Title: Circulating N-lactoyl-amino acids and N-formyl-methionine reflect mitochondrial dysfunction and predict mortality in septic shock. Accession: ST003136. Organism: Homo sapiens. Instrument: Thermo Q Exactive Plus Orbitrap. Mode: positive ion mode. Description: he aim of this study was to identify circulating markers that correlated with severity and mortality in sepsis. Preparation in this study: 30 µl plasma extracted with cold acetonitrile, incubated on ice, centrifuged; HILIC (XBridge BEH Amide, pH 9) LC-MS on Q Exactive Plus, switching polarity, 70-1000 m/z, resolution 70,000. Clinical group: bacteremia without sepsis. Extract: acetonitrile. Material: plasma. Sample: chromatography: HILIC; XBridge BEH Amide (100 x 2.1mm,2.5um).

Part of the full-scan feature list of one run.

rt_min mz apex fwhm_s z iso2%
4.12 77.038 7.8e5 7 - -
4.12 464.285 6.9e5 7 1 -
4.12 85.028 4.5e5 5 - -
4.12 516.065 4.5e5 6 - -
4.12 102.046 3.8e5 7 - -
4.12 250.110 3.2e5 5 - -
4.12 287.160 3.2e5 10 - -
4.12 119.073 2.7e5 7 - -
4.12 115.075 2.5e5 9 - -
4.12 104.062 2.5e5 6 - -
4.12 180.102 2.3e5 7 - -
4.12 240.123 2.2e5 6 - -
4.12 134.118 1.5e5 17 - -
4.12 294.106 1.4e5 7 - -
4.12 493.300 1.2e5 8 - -
4.14 94.065 1.4e6 7 - -
4.14 455.176 9.3e5 5 - -
4.14 469.240 6.4e5 7 1 -
4.14 74.071 5.8e5 8 - -
4.14 612.337 4.3e5 6 1 -
4.14 148.076 4.0e5 8 - -
4.14 183.076 4.0e5 5 - -
4.14 656.363 3.9e5 6 - -
4.14 477.213 3.8e5 14 1 -
4.14 105.070 2.9e5 8 - -
4.14 163.086 2.5e5 7 - -
4.14 234.167 2.2e5 5 - -
4.14 191.085 1.8e5 7 - -
4.14 220.108 1.5e5 23 - -
4.14 174.055 1.5e5 10 - -
4.14 342.212 1.4e5 6 - -
4.14 417.165 1.1e5 19 - -
4.16 489.197 9.8e5 5 - -
4.16 136.076 8.6e5 8 - -
4.16 430.091 8.3e5 5 - -
4.16 84.044 7.6e5 7 - -
4.16 129.066 6.9e5 7 - -
4.16 371.123 6.6e5 7 - -
4.16 264.086 6.4e5 5 - -
4.16 651.371 5.5e5 6 1 -
4.16 794.467 5.5e5 6 1 -
4.16 508.311 5.2e5 6 1 -
4.16 513.267 5.1e5 6 1 -
4.16 472.210 4.9e5 5 - -
4.16 206.045 4.7e5 6 - -
4.16 534.311 4.4e5 6 - -
4.16 263.102 4.2e5 6 - -
4.16 147.076 3.9e5 3 - -
4.16 330.165 3.7e5 5 - -
4.16 152.071 3.4e5 6 - -
4.16 288.107 3.1e5 8 - -
4.16 275.124 3.0e5 7 - -
4.16 120.044 2.9e5 9 - -
4.16 188.034 2.8e5 9 - -
4.16 325.076 2.5e5 5 - -
4.16 276.041 2.2e5 5 - -
4.16 313.143 2.0e5 243 - -
4.16 833.477 1.7e5 8 1 -
4.16 508.135 1.4e5 12 - -
4.16 444.244 1.2e5 5 - -
4.16 787.602 7.5e4 16 - -
4.18 254.059 1.1e6 6 - -
4.18 490.285 7.2e5 5 1 -
4.18 210.050 7.2e5 9 - -
4.18 646.415 7.1e5 7 1 -
4.18 304.154 3.7e5 7 - -
4.18 452.073 3.6e5 5 - -
4.18 228.026 2.7e5 9 - -
4.18 124.039 2.5e5 33 - -
4.18 253.056 1.8e5 8 - -
4.18 131.081 1.6e5 7 - -
4.19 173.092 1.3e6 7 - -
4.19 446.259 1.2e6 6 1 -
4.19 154.050 6.7e5 6 - -
4.19 539.248 5.3e5 6 1 -
4.19 536.133 4.9e5 6 - -
4.19 168.065 4.4e5 6 - -
4.19 326.145 2.5e5 9 - -
4.19 462.268 1.8e5 9 - -
4.19 226.082 1.6e5 8 - -
4.19 449.198 1.5e5 6 - -
4.19 309.185 1.3e5 5 - -
4.19 561.230 1.2e5 5 - -
4.19 220.063 9.6e4 8 - -
4.19 664.368 9.2e4 5 - -
4.21 372.195 6.3e5 7 - -
4.21 304.161 3.9e5 17 - -
4.21 412.208 2.1e5 7 - -
4.21 451.135 1.5e5 12 - -
4.21 467.225 1.1e5 11 - -
4.21 175.108 1.0e5 8 - -
4.21 182.093 8.9e4 5 - -
4.23 217.118 8.2e5 5 - -
4.23 203.052 3.6e5 11 - -
4.23 238.118 3.3e5 6 - -
4.23 439.273 3.2e5 11 - -
4.23 86.099 2.4e5 6 - -
4.23 407.188 2.3e5 6 - -
4.23 586.322 2.0e5 6 - -
4.23 197.053 1.9e5 5 - -
